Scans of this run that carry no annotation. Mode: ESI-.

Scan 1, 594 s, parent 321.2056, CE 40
strong (>30%): 253.218 321.207
medium (5-30%): 96.960

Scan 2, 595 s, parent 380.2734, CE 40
strong (>30%): 208.980 239.865 303.806 363.204

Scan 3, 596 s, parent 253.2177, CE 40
strong (>30%): 253.218
weak (<5%): 253.187 253.243 253.249

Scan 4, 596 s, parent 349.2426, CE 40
strong (>30%): 54.962 61.090 64.986 208.981 260.193 267.013 303.803

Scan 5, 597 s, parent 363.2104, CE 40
strong (>30%): 82.070 321.715 329.169

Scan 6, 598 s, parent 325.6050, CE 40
strong (>30%): 183.013
medium (5-30%): 184.021 208.981 303.801
weak (<5%): 98.892 117.959 156.942

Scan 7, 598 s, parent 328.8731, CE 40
strong (>30%): 59.014 284.247
medium (5-30%): 60.017 229.196 230.200 283.244 285.251
weak (<5%): 135.118

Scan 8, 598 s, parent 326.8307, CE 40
strong (>30%): 59.014 283.244
medium (5-30%): 229.197

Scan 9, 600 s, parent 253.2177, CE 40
strong (>30%): 253.218
weak (<5%): 51.617 52.325 69.448 80.717 93.535 101.719 129.290 193.884 225.624

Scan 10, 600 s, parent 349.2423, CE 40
strong (>30%): 59.014 67.076 125.901 134.959 173.137 194.236 203.164 303.798

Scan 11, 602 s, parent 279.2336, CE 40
strong (>30%): 279.233
weak (<5%): 261.223

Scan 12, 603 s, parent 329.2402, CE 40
strong (>30%): 285.250 329.240
medium (5-30%): 59.014 71.089 205.112

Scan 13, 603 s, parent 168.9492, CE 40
strong (>30%): 106.912 168.949

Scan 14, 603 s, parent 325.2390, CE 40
strong (>30%): 183.013
medium (5-30%): 197.028 279.234
weak (<5%): 184.020

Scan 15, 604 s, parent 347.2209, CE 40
strong (>30%): 279.234 347.221

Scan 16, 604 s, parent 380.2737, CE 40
strong (>30%): 60.078 99.926 106.866 116.072 116.929 135.159 145.985 207.106 208.980 211.952 219.836 229.237 248.890 303.791 303.808 330.986 335.199

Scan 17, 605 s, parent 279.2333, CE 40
strong (>30%): 279.234
weak (<5%): 69.809

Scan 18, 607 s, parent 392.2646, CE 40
strong (>30%): 81.953 392.266
medium (5-30%): 79.958 82.961 108.977
weak (<5%): 80.957 80.965 81.962 82.970 86.974 106.981 124.008 126.004 177.101 190.844 232.221 259.943 374.228

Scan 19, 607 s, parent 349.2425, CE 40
strong (>30%): 53.055 128.133 131.165 143.969 145.963 226.260 303.808 305.076

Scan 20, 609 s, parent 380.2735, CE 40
strong (>30%): 139.932 196.251 208.973 235.762 242.755 261.867 303.806

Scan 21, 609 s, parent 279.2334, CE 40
strong (>30%): 279.234
weak (<5%): 69.809

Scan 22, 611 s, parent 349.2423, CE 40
strong (>30%): 54.011 68.914 178.000 319.804

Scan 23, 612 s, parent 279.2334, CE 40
strong (>30%): 279.234
weak (<5%): 69.809

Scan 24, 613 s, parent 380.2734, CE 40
strong (>30%): 72.963 82.079 98.039 244.015 292.962 303.084 303.802

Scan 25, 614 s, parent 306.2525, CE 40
strong (>30%): 306.253
weak (<5%): 59.014

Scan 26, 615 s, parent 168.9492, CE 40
strong (>30%): 106.912 168.949

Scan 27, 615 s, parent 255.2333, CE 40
strong (>30%): 255.233
weak (<5%): 255.201 255.208 255.264

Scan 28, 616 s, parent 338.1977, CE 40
strong (>30%): 221.155 235.122 303.798
medium (5-30%): 52.011 81.035 111.117 113.916 159.115 159.998 177.092 183.013 208.980 243.725

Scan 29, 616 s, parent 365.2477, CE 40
strong (>30%): 50.058 211.995 303.806 306.122

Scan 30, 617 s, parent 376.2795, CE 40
strong (>30%): 99.926 115.921 160.992 188.950 303.797 320.939 331.269
medium (5-30%): 76.979 84.105 91.094 92.003 153.964 168.042 231.931 233.164 341.960 361.252

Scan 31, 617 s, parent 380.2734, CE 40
strong (>30%): 56.981 57.976 122.051 142.896 167.977 303.801 319.210 336.238

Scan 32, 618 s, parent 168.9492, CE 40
strong (>30%): 106.912 168.949

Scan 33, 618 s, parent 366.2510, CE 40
strong (>30%): 103.910 167.171 170.189 181.231 340.221

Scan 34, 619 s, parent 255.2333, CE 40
strong (>30%): 255.233
weak (<5%): 63.809

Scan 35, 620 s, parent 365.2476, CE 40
strong (>30%): 116.937 158.071 233.817 251.024 298.947 301.039

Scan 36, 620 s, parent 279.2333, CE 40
strong (>30%): 279.234
weak (<5%): 69.809

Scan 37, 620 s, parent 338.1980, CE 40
strong (>30%): 221.155 235.122
medium (5-30%): 54.537 54.661 56.833 62.750 71.543 101.782 107.606 118.278 121.784 160.543 162.443 183.012 183.262 206.612

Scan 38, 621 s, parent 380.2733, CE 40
strong (>30%): 52.049 63.945 66.066 116.929 157.864 208.974 223.798 225.980 303.791 303.807

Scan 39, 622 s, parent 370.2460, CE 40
strong (>30%): 53.013 54.800 55.831 55.836 63.281 67.179 72.346 81.731 82.163 85.763 101.229 106.418 125.588 147.730 155.307 304.441

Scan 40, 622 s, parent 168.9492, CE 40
strong (>30%): 106.912 168.949

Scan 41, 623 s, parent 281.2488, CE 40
strong (>30%): 281.249
weak (<5%): 281.285

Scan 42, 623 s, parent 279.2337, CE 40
strong (>30%): 279.234
weak (<5%): 69.809

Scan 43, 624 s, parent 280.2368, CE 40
strong (>30%): 280.237
weak (<5%): 57.904 99.914 102.043 103.123 111.151 130.053 153.923 208.975 263.240

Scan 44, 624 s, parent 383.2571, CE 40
strong (>30%): 54.046 168.169 208.982 239.987 303.794

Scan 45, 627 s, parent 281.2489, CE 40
strong (>30%): 281.249
weak (<5%): 70.313

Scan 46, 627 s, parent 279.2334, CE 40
strong (>30%): 279.233
weak (<5%): 69.809

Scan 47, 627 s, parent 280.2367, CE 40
strong (>30%): 280.237
weak (<5%): 81.100 100.065 131.171 183.124 186.093 208.796

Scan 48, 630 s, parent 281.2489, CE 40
strong (>30%): 281.249
weak (<5%): 70.313

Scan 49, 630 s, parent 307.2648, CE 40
strong (>30%): 307.265

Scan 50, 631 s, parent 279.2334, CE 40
strong (>30%): 279.233
weak (<5%): 69.809

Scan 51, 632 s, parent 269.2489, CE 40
strong (>30%): 269.249
weak (<5%): 62.964 65.949 120.049 141.937 208.977 221.131

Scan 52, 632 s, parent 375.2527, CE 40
strong (>30%): 307.265 375.252

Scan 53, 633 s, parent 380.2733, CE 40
strong (>30%): 55.147 56.346 72.512 75.490 85.737 86.754 87.807 114.084 114.279 119.287 119.707 123.361 127.492 185.706 270.535

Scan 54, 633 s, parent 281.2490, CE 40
strong (>30%): 281.249
weak (<5%): 70.313

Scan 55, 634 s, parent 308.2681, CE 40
strong (>30%): 308.268
weak (<5%): 77.068 77.070

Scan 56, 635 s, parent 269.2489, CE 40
strong (>30%): 269.249
medium (5-30%): 62.964
weak (<5%): 51.927 208.029 213.183 220.842 225.896

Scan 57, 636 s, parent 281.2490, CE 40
strong (>30%): 281.249

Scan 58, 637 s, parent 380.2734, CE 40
strong (>30%): 64.088 135.932 243.123 303.799

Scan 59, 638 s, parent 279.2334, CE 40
strong (>30%): 279.233

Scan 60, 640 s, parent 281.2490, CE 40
strong (>30%): 281.249
weak (<5%): 70.313

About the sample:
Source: Homo sapiens
MS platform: Thermo Q Exactive HF-X Orbitrap
Treatment: untreated control
Method: reversed phase C18, negative mode
Material: monocytes (cultured cells)
Run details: sample source: Cultured cells; chromatography: Reversed phase; ACQUITY UPLC BEH C18 (100 x 2.1mm,1.7um)
Project: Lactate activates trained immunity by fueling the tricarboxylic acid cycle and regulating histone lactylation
